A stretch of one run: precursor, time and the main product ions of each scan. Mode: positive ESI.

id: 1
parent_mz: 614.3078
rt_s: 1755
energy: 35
mz: [602.2599, 599.0490, 595.8921, 573.0891, 570.3675, 569.1370, 411.5063, 301.1566, 299.1373, 270.1231]
intensity: [146, 176, 792, 172, 135, 999, 146, 264, 191, 161]

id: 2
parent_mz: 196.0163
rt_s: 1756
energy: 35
mz: [178.0025, 177.0325, 154.8825, 152.0014, 151.1141, 139.0399, 137.9705, 110.0618, 95.0451, 89.0213]
intensity: [161, 61, 680, 74, 73, 144, 999, 80, 31, 93]

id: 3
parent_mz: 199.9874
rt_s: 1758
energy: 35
mz: [182.0427, 158.8919]
intensity: [32, 999]

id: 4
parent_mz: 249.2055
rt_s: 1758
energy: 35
mz: [231.2540, 208.0157, 203.0164, 174.9371, 173.0530, 116.9525, 114.9344, 101.0126]
intensity: [104, 63, 52, 51, 999, 56, 307, 33]

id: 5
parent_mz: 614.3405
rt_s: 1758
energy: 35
mz: [600.8870, 595.8349, 586.9869, 579.3467, 573.0450, 569.8646, 567.7309, 558.8911, 372.9980, 349.2077]
intensity: [235, 779, 300, 331, 712, 790, 674, 999, 347, 477]

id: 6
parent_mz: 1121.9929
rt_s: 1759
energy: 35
mz: [991.3309, 990.2473, 891.3093, 890.2610, 879.0133, 878.0653, 790.0658, 778.2437, 767.1255, 666.2902]
intensity: [272, 999, 144, 208, 69, 310, 69, 254, 103, 57]

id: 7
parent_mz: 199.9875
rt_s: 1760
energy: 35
mz: [182.0502, 158.8515]
intensity: [36, 999]

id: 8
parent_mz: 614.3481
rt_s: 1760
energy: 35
mz: [606.4301, 599.0314, 597.2283, 595.9291, 593.5952, 561.8759, 541.8888, 528.5488, 510.4306, 444.2175]
intensity: [158, 178, 373, 999, 418, 236, 161, 245, 198, 235]

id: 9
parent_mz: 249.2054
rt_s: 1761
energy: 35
mz: [231.0960, 209.0151, 208.0285, 203.0697, 174.9365, 173.0695, 171.9783, 117.0266, 114.9903, 101.0213]
intensity: [144, 36, 67, 65, 119, 999, 46, 121, 373, 75]

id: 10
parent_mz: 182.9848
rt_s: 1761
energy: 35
mz: [141.8520]
intensity: [999]

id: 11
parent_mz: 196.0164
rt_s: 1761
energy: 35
mz: [178.0585, 177.1691, 154.8709, 151.9874, 151.0184, 139.1385, 137.9937, 132.9803, 110.1376, 88.8824]
intensity: [172, 59, 839, 66, 56, 140, 999, 70, 53, 89]

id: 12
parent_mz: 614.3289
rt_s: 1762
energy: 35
mz: [596.7632, 595.9587, 586.1586, 576.8748, 575.2365, 570.9944, 569.0052, 524.0204, 517.9549, 492.9956]
intensity: [743, 575, 583, 400, 507, 999, 488, 797, 466, 466]

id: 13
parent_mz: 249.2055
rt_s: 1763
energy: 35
mz: [231.1781, 207.8213, 205.0362, 203.1459, 193.0744, 175.0361, 173.0259, 116.9866, 115.0124, 100.9330]
intensity: [69, 81, 30, 66, 72, 88, 999, 133, 305, 40]

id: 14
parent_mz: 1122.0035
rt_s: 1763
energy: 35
mz: [991.1689, 990.1227, 970.1317, 891.1748, 890.2152, 879.1770, 878.1553, 778.4810, 767.3670, 678.1548]
intensity: [75, 999, 60, 95, 379, 113, 266, 196, 120, 81]

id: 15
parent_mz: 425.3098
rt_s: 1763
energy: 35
mz: [407.9373, 406.9418, 399.9649, 395.2444, 383.9886, 357.1237, 355.1545, 287.0820, 254.8025, 149.1431]
intensity: [702, 755, 247, 366, 999, 170, 113, 224, 109, 158]

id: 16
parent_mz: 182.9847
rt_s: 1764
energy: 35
mz: [141.8930]
intensity: [999]

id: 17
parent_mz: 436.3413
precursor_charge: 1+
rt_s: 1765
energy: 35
mz: [434.1335, 427.1152, 419.2045, 418.0408, 395.0548, 391.1268, 390.4265, 148.9533]
intensity: [38, 25, 22, 44, 62, 999, 129, 28]

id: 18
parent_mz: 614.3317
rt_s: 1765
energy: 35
mz: [605.8240, 596.7330, 593.8683, 577.8956, 513.9597, 486.2287, 470.2782, 454.1374, 311.2628, 307.8603]
intensity: [325, 999, 238, 766, 383, 397, 369, 263, 278, 233]

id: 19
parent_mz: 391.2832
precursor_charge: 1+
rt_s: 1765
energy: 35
mz: [375.2232, 374.1208, 369.1314, 351.1270, 280.0114, 278.9850, 170.0234, 167.9586, 166.9256, 149.0330]
intensity: [108, 310, 134, 108, 306, 342, 112, 126, 292, 999]

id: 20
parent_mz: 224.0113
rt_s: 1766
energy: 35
mz: [209.0655, 208.1173, 207.1542, 205.1667, 200.9087, 182.9831, 153.0658, 152.0540, 145.0891, 123.9896]
intensity: [25, 140, 197, 178, 33, 999, 160, 119, 24, 39]

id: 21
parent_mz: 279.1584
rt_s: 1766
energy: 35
mz: [261.0537, 237.8299, 237.0240, 234.9497, 223.0768, 221.0946, 204.9772, 174.8550, 166.9828, 148.9665]
intensity: [111, 249, 61, 34, 25, 30, 999, 25, 310, 395]

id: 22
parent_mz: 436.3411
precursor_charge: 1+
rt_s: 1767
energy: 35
mz: [419.1057, 417.8076, 399.9629, 394.8931, 392.8075, 390.9258, 149.0334]
intensity: [28, 25, 20, 94, 31, 999, 54]

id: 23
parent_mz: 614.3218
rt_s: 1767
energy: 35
mz: [595.5573, 591.9984, 579.3698, 572.7919, 570.6479, 569.9897, 567.8777, 485.2816, 390.8013, 223.0109]
intensity: [203, 365, 238, 999, 874, 164, 169, 280, 914, 189]

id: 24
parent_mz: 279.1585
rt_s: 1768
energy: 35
mz: [261.0579, 251.0605, 237.8037, 207.1406, 204.9697, 204.2077, 203.1653, 201.0482, 167.0223, 149.0534]
intensity: [195, 31, 285, 25, 999, 226, 28, 29, 300, 301]

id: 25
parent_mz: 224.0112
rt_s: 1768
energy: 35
mz: [209.1910, 208.0695, 207.1157, 206.2514, 204.9544, 196.0746, 182.9177, 165.0658, 153.0837, 152.0538]
intensity: [39, 146, 279, 58, 39, 51, 999, 70, 74, 136]

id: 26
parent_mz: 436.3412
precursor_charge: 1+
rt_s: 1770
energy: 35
mz: [394.8293, 391.0639, 278.8944, 260.8063, 149.0683]
intensity: [59, 999, 21, 27, 36]

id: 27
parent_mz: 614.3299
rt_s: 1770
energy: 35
mz: [604.4728, 596.0232, 595.2584, 590.7556, 572.9260, 569.0228, 551.8516, 545.8232, 542.5461, 522.6788]
intensity: [999, 597, 386, 564, 434, 457, 281, 228, 197, 239]

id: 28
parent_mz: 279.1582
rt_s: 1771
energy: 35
mz: [261.2534, 255.8946, 243.2192, 237.7961, 236.0896, 204.8247, 201.1573, 166.9876, 149.0853]
intensity: [145, 32, 25, 251, 51, 999, 37, 302, 536]

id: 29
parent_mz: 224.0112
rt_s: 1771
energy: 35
mz: [207.9864, 207.0603, 206.1767, 205.1550, 201.0089, 196.0091, 182.9475, 177.0020, 153.0819, 152.0424]
intensity: [148, 229, 60, 59, 108, 103, 999, 71, 174, 84]

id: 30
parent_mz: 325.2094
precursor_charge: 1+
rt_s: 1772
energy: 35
mz: [307.1453, 283.9913, 269.2434, 268.1823, 212.1296]
intensity: [20, 21, 999, 622, 26]

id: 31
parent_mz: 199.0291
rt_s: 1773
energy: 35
mz: [181.1743, 157.8937, 121.0171, 110.9532, 107.0320, 96.9503, 95.0070, 83.0651, 81.0359, 69.0590]
intensity: [155, 999, 247, 272, 224, 362, 187, 397, 201, 217]

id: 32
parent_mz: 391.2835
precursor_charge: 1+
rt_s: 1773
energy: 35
mz: [373.9408, 366.1563, 350.9308, 336.9149, 280.1086, 261.2136, 167.9708, 167.0779, 150.1390, 149.0132]
intensity: [213, 300, 542, 151, 603, 199, 252, 560, 558, 999]

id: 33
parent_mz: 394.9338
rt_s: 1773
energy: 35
mz: [385.1279, 377.0039, 367.2115, 366.1655, 349.1004, 339.2690, 336.1519, 265.1866, 159.1397, 133.8830]
intensity: [209, 999, 340, 402, 283, 823, 195, 177, 269, 222]

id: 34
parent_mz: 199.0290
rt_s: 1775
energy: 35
mz: [157.9288, 121.0021, 111.0840, 107.0573, 96.9911, 95.0486, 93.0928, 83.0786, 81.0213, 68.9743]
intensity: [999, 196, 255, 158, 269, 199, 123, 358, 140, 170]

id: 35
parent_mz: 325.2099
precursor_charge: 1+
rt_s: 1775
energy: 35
mz: [307.1508, 269.1718, 268.1311]
intensity: [29, 999, 421]

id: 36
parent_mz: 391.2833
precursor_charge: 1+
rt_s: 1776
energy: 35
mz: [383.3473, 374.9636, 374.0522, 364.8358, 351.1947, 279.9787, 168.0182, 166.9286, 150.0441, 149.0405]
intensity: [129, 151, 382, 155, 142, 223, 165, 353, 512, 999]

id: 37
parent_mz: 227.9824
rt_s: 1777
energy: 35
mz: [209.9641, 186.8886]
intensity: [24, 999]

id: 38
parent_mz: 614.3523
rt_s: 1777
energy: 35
mz: [596.5549, 572.5598, 571.4987, 570.8266, 570.0240, 568.9727, 568.2890, 559.5168, 533.9141, 297.2467]
intensity: [339, 315, 926, 782, 283, 999, 421, 408, 532, 615]

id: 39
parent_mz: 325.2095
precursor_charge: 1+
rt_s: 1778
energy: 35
mz: [307.0970, 283.7948, 269.1782, 268.1481, 213.2137]
intensity: [26, 21, 999, 683, 29]

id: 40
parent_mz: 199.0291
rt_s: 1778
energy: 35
mz: [157.9613, 121.0443, 111.0787, 107.0001, 96.9936, 95.0281, 92.9723, 83.0529, 80.9281, 69.0139]
intensity: [999, 211, 177, 217, 327, 190, 185, 344, 205, 172]

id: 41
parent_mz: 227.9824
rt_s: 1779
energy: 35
mz: [186.8837]
intensity: [999]

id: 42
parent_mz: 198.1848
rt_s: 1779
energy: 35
mz: [180.1148, 157.0004, 120.9783, 107.1191, 96.8776, 94.9234, 92.9978, 83.0114, 81.0528, 69.0936]
intensity: [338, 777, 353, 466, 830, 392, 369, 999, 436, 387]

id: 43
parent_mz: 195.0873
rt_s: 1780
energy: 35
mz: [177.0453, 162.9435, 154.0154, 151.1079, 137.9647, 133.0662, 110.0174, 89.0733]
intensity: [141, 25, 35, 63, 999, 121, 35, 67]

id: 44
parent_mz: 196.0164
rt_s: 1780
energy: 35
mz: [178.2179, 172.9915, 154.9474, 151.9428, 151.1248, 139.1303, 138.0616, 133.1665, 110.0861, 89.0144]
intensity: [93, 25, 619, 41, 51, 111, 999, 34, 27, 38]

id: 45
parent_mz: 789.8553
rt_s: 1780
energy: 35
mz: [772.4763, 771.1736, 766.5899, 761.7423, 743.9020, 481.3459]
intensity: [456, 204, 344, 623, 999, 500]

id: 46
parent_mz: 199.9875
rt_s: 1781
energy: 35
mz: [158.8835]
intensity: [999]

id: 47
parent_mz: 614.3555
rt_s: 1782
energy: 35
mz: [605.6682, 598.8809, 596.8483, 595.9569, 588.6619, 584.4089, 578.1059, 573.3625, 533.9686, 469.7112]
intensity: [395, 603, 354, 781, 498, 999, 546, 899, 517, 572]

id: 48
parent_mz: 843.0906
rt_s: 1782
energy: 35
mz: [828.8195, 824.9166, 801.8622, 787.8945, 784.6246]
intensity: [739, 999, 225, 648, 395]

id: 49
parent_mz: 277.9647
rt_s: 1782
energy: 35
mz: [259.8805, 259.1118, 249.9805, 236.9904, 235.2462, 234.0021, 217.2279, 214.9745, 204.9308, 178.1959]
intensity: [44, 79, 38, 401, 999, 41, 38, 27, 34, 23]

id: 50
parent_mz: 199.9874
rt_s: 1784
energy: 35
mz: [181.9791, 158.8826]
intensity: [23, 999]

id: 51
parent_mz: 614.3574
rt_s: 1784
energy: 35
mz: [606.2048, 600.7580, 598.5463, 596.6174, 591.0710, 577.9178, 573.0025, 570.1747, 551.7941, 510.0305]
intensity: [529, 127, 157, 999, 143, 400, 847, 418, 203, 211]

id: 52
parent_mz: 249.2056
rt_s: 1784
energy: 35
mz: [231.1133, 221.1654, 207.9996, 203.0698, 191.1505, 174.9975, 172.9642, 117.0819, 115.0724, 100.9566]
intensity: [182, 56, 60, 53, 43, 69, 999, 145, 293, 76]

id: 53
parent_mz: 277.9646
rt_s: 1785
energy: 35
mz: [260.1137, 259.2427, 254.8054, 237.0534, 235.2189, 232.0204, 217.0951, 203.0782, 165.9630, 105.0790]
intensity: [79, 51, 31, 628, 999, 26, 34, 34, 27, 43]

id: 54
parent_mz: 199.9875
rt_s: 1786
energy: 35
mz: [158.8633]
intensity: [999]

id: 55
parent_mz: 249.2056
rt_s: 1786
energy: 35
mz: [230.9816, 221.0680, 208.9676, 203.1094, 175.1716, 172.9724, 135.0349, 116.8820, 114.9212, 101.0230]
intensity: [149, 38, 23, 83, 68, 999, 26, 99, 212, 74]

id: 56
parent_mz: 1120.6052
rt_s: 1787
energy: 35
mz: [1084.8921, 990.3914, 878.3677, 864.5017, 778.1677]
intensity: [145, 620, 209, 999, 209]

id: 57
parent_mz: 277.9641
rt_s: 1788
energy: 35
mz: [269.8900, 263.0464, 260.1286, 242.7897, 236.9021, 235.9817, 235.1423, 233.2090, 231.0800, 189.0475]
intensity: [30, 22, 151, 37, 662, 87, 999, 23, 41, 36]

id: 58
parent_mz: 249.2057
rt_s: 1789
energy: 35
mz: [231.0508, 208.8809, 207.0560, 203.0856, 193.1096, 175.0013, 172.9213, 116.9526, 114.9551, 100.9006]
intensity: [147, 31, 39, 50, 131, 103, 999, 96, 318, 70]

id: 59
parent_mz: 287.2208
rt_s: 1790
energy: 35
mz: [269.7263, 269.0837, 268.2786, 246.9131, 245.8124, 241.1826, 225.0888, 198.8878, 189.1880, 125.0046]
intensity: [139, 899, 349, 144, 999, 182, 374, 172, 121, 209]

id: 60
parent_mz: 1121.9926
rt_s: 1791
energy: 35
mz: [1075.2708, 991.3167, 990.2041, 890.1013, 878.1765, 858.1147, 790.1458, 778.1729, 766.3578, 747.2184]
intensity: [85, 202, 999, 406, 396, 68, 97, 100, 62, 51]

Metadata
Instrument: LTQ-FT (Thermo Fisher Scientific)
Sample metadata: a blank or control run
Study: LC-MS analysis of parsley
